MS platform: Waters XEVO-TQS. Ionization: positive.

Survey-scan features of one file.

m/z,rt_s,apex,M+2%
528.140,28,9.6e6,-
606.488,32,9.2e6,-
496.134,35,1.0e7,-
305.692,38,1.2e7,-
496.582,38,9.3e6,-
606.104,41,8.5e6,-
643.037,41,8.2e6,-
488.069,44,8.9e6,-
496.390,44,8.8e6,-
496.454,44,8.8e6,-
488.453,44,7.5e6,-
487.941,47,1.0e7,-
485.700,47,8.0e6,-
687.075,47,7.4e6,-
496.198,54,8.8e6,-
488.005,54,7.4e6,-
577.620,57,9.3e6,-
430.201,60,9.8e6,-
562.578,60,9.1e6,-
555.152,60,8.4e6,-
528.012,60,8.0e6,-
711.206,63,1.0e7,-
606.168,63,9.7e6,-
430.329,63,9.0e6,-
606.232,66,1.2e7,-
798.447,66,8.6e6,-
540.622,70,9.8e6,-
711.334,70,8.5e6,-
511.113,70,8.2e6,-
628.571,70,7.5e6,-
555.088,73,8.4e6,-
606.552,73,7.6e6,-
240.586,76,8.9e6,-
584.021,79,1.2e7,-
643.165,79,7.5e6,-
628.635,82,9.1e6,-
488.325,82,8.1e6,-
473.858,82,7.9e6,-
628.315,85,1.0e7,-
798.511,85,9.8e6,-
570.195,85,8.1e6,-
628.379,89,9.1e6,-
599.255,92,9.2e6,-
528.780,95,8.6e6,-
540.814,95,8.5e6,-
517.834,95,8.1e6,-
562.001,98,1.0e7,-
239.754,98,8.3e6,-
496.390,101,8.9e6,-
473.922,101,8.3e6,-
555.024,101,7.8e6,-
711.014,104,1.1e7,-
628.827,104,8.1e6,-
570.451,108,9.3e6,-
488.389,108,8.4e6,-
598.935,108,8.1e6,-
511.241,108,7.5e6,-
430.201,108,7.3e6,-
518.538,111,1.0e7,-
628.699,111,8.1e6,-
516.682,114,9.5e6,-
570.195,114,7.8e6,-
584.789,117,9.1e6,-
326.626,117,8.5e6,-
628.571,120,1.1e7,-
583.829,120,8.5e6,-
598.871,120,8.1e6,-
518.090,120,7.5e6,-
598.999,123,9.9e6,-
528.652,123,8.5e6,-
599.063,127,9.3e6,-
555.216,127,7.5e6,-
711.142,130,9.8e6,-
628.443,130,9.7e6,-
540.814,130,8.8e6,-
387.824,130,8.5e6,-
554.896,130,7.7e6,-
562.513,133,1.1e7,-
643.037,133,7.8e6,-
554.960,136,8.2e6,-
540.750,136,7.7e6,-
325.921,139,8.8e6,-
753.706,139,8.4e6,-
540.686,142,9.8e6,-
628.123,142,9.7e6,-
578.708,142,8.6e6,-
534.669,142,8.2e6,-
583.893,146,9.1e6,-
528.588,146,8.6e6,-
628.251,149,9.4e6,-
555.152,149,9.2e6,-
584.021,149,9.1e6,-
180.919,149,7.6e6,-
687.203,149,7.1e6,-
711.270,152,9.4e6,-
562.001,152,7.4e6,-
540.110,155,1.0e7,-
518.538,155,9.5e6,-
628.187,155,8.6e6,-
606.424,155,7.7e6,-
797.743,155,6.8e6,-
460.287,161,8.2e6,-
628.059,161,8.0e6,-
460.352,165,8.5e6,-
517.898,165,8.5e6,-
539.790,165,8.3e6,-
539.982,165,7.1e6,-
752.362,168,8.9e6,-
518.346,168,8.7e6,-
555.024,168,7.8e6,-
628.379,168,7.7e6,-
388.592,171,8.4e6,-
334.820,171,7.9e6,-
496.070,174,8.2e6,-
599.063,174,7.9e6,-
473.986,174,7.6e6,-
555.152,174,7.1e6,-
584.981,177,7.9e6,-
665.632,177,7.3e6,-
180.791,180,7.1e6,-
798.511,184,9.6e6,-
599.255,184,8.6e6,-
555.216,184,7.8e6,-
583.829,184,7.5e6,-
139.625,187,8.5e6,-
180.983,190,9.2e6,-
180.855,190,8.3e6,-
628.891,190,7.2e6,-
487.941,190,7.2e6,-
139.689,193,1.1e7,-
628.443,193,8.2e6,-
540.686,193,8.1e6,-
516.618,193,7.8e6,-
181.111,196,8.6e6,-
140.265,199,9.8e6,-
570.131,199,8.5e6,-
554.960,199,6.5e6,-
325.985,203,7.7e6,-
325.921,203,6.3e6,-
628.571,206,9.0e6,-
388.592,206,7.5e6,-
599.127,209,7.3e6,-
528.460,209,7.3e6,-
562.001,209,7.0e6,-
528.396,212,9.7e6,-
516.682,212,8.5e6,-
628.763,212,8.0e6,-
711.270,212,7.5e6,-
578.772,212,6.9e6,-
752.362,212,6.4e6,-
489.605,212,6.2e6,-
496.454,215,9.0e6,-
540.622,218,8.9e6,-
528.332,221,7.4e6,-
445.693,221,6.5e6,-
584.853,225,8.6e6,-
528.140,225,6.1e6,-
584.021,228,8.8e6,-
528.268,228,7.9e6,-
460.415,228,7.3e6,-
564.370,228,6.5e6,-
583.957,231,9.3e6,-
628.443,231,8.8e6,-
474.498,231,7.9e6,-
334.820,231,7.5e6,-
118.369,231,7.4e6,-
628.059,231,6.6e6,-
709.477,234,7.8e6,-
518.090,240,9.6e6,-
584.789,240,7.7e6,-
540.686,247,9.8e6,-
539.790,247,7.8e6,-
540.110,250,9.1e6,-
583.829,250,7.5e6,-
460.223,250,6.9e6,-
516.554,253,9.1e6,-
754.666,253,7.9e6,-
563.986,253,7.5e6,-
496.006,253,6.6e6,-
628.187,256,8.0e6,-
496.134,256,7.9e6,-
622.875,256,7.4e6,-
711.270,259,8.3e6,-
606.104,259,7.3e6,-
540.878,263,7.2e6,-
518.410,266,1.0e7,-
540.558,266,9.7e6,-
606.168,266,8.3e6,-
564.242,266,6.4e6,-
562.129,269,1.0e7,-
474.370,269,8.9e6,-
562.578,269,7.8e6,-
628.379,272,9.6e6,-
623.387,272,7.0e6,-
606.040,272,6.7e6,-
608.152,272,6.5e6,-
496.390,275,8.7e6,-
518.474,275,8.6e6,-
474.498,278,8.5e6,-
474.050,278,7.5e6,-
